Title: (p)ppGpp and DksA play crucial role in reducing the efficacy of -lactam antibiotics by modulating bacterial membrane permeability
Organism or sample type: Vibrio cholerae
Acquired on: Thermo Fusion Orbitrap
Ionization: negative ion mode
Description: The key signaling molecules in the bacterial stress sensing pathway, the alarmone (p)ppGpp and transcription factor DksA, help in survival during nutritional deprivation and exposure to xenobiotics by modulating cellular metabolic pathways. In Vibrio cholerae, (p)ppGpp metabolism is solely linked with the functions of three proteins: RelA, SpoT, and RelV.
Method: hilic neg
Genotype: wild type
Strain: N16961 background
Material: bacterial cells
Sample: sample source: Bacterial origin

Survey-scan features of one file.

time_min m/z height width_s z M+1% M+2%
5.55 200.1737 5.3e3 14 - - -
5.55 219.9785 5.0e3 14 - - -
5.58 132.9974 1.4e4 9 - - -
5.58 228.9288 1.2e4 16 - - -
5.58 253.9993 1.2e4 18 - - -
5.58 240.9524 1.2e4 30 - - -
5.58 278.0438 8.5e3 16 - - -
5.58 328.9005 8.1e3 34 - - -
5.58 133.0301 7.9e3 11 - - -
5.58 294.1197 6.7e3 9 - - -
5.58 313.0780 5.2e3 7 - - -
5.61 244.9028 4.3e4 14 - - -
5.61 304.9918 3.7e4 11 - - -
5.61 268.9473 2.6e4 14 - - -
5.61 206.9468 2.5e4 12 - - -
5.61 318.8354 2.2e4 14 - - -
5.61 320.8327 1.8e4 16 - - -
5.61 133.0332 1.8e4 14 - - -
5.61 246.9001 1.5e4 12 - - -
5.61 236.9713 1.5e4 53 - - -
5.61 215.9368 1.5e4 25 - - -
5.61 342.9477 1.3e4 9 - - -
5.61 342.8799 1.2e4 11 - - -
5.61 289.0179 1.1e4 11 - - -
5.61 468.6977 9.5e3 14 - - -
5.61 338.9294 9.2e3 32 - - -
5.61 378.7909 9.0e3 16 - - -
5.61 190.9728 8.4e3 11 - - -
5.61 380.9036 7.4e3 7 - - -
5.61 376.7942 7.1e3 11 - - -
5.61 380.7864 7.0e3 16 - - -
5.61 208.9439 6.4e3 9 - - -
5.61 90.0276 5.7e3 16 - - -
5.61 285.9295 5.6e3 16 - - -
5.61 466.7007 5.6e3 9 - - -
5.61 366.9244 5.6e3 12 - - -
5.61 544.6279 5.2e3 11 - - -
5.64 344.1829 4.2e4 9 - - -
5.64 394.7652 1.5e4 14 - - -
5.64 254.9680 1.2e4 32 - - -
5.64 254.9317 1.2e4 14 - - -
5.64 302.8616 1.1e4 12 - - -
5.64 392.7681 1.1e4 14 - - -
5.64 198.0174 9.8e3 12 - - -
5.64 252.9734 8.8e3 11 - - -
5.64 199.1340 8.2e3 181 - - -
5.64 470.6954 5.9e3 11 - - -
5.64 225.1861 5.8e3 71 - - -
5.64 452.7236 5.7e3 16 - - -
5.64 322.8304 5.5e3 9 - - -
5.64 418.8098 5.4e3 11 - - -
5.64 412.8621 5.4e3 18 - - -
5.64 196.0591 5.4e3 9 - - -
5.64 108.0214 5.0e3 28 - - -
5.67 212.0331 2.3e4 12 - - -
5.67 132.9966 8.7e3 12 - - -
5.67 187.9886 8.4e3 11 - - -
5.67 256.1556 8.0e3 12 - - -
5.67 396.7627 8.0e3 14 - - -
5.67 352.0645 7.4e3 7 - - -
5.70 144.9732 2.6e4 50 - - -
5.70 187.0098 1.1e4 52 - - -
5.70 213.1497 5.4e3 50 - - -
5.73 182.9701 4.5e4 9 - - -
5.73 227.9369 3.5e4 9 - - -
5.73 330.8355 2.6e4 9 - - -
5.73 258.9001 1.9e4 9 - - -
5.73 332.8327 1.9e4 9 - - -
5.73 366.9477 1.8e4 5 - - -
5.73 218.9469 1.7e4 9 - - -
5.73 280.9475 1.6e4 11 - - -
5.73 316.9918 1.5e4 9 - - -
5.73 240.9289 1.5e4 9 - - -
5.73 343.9479 1.5e4 9 - - -
5.73 406.7652 1.4e4 9 - - -
5.73 404.7680 1.2e4 11 - - -
5.73 166.9961 1.1e4 9 - - -
5.73 354.9478 1.0e4 9 - - -
5.73 480.6978 9.9e3 7 - - -
5.73 354.8794 9.7e3 11 - - -
5.73 316.8587 8.3e3 9 - - -
5.73 264.9735 6.1e3 9 - - -
5.73 390.7913 5.9e3 7 - - -
5.73 408.7625 5.6e3 9 - - -
5.73 392.9033 5.2e3 7 - - -
5.76 201.0255 4.5e4 44 1 15 17
5.76 197.8079 4.1e4 14 - - -
5.76 156.0301 3.8e4 11 - - -
5.76 191.0673 3.7e4 11 - - -
5.76 234.9759 3.5e4 48 - - -
5.76 195.8108 3.0e4 14 - - -
5.76 174.9924 1.3e4 23 - - -
5.76 112.0402 8.4e3 39 - - -
5.76 352.9452 7.2e3 27 - - -
5.76 300.9646 5.8e3 34 - - -
5.76 291.0275 5.0e3 16 - - -
5.79 185.0455 5.5e4 9 - - -
5.79 130.0872 4.6e4 81 - - -
5.79 141.0556 4.4e4 9 - - -
5.79 97.0657 3.6e4 9 - - -
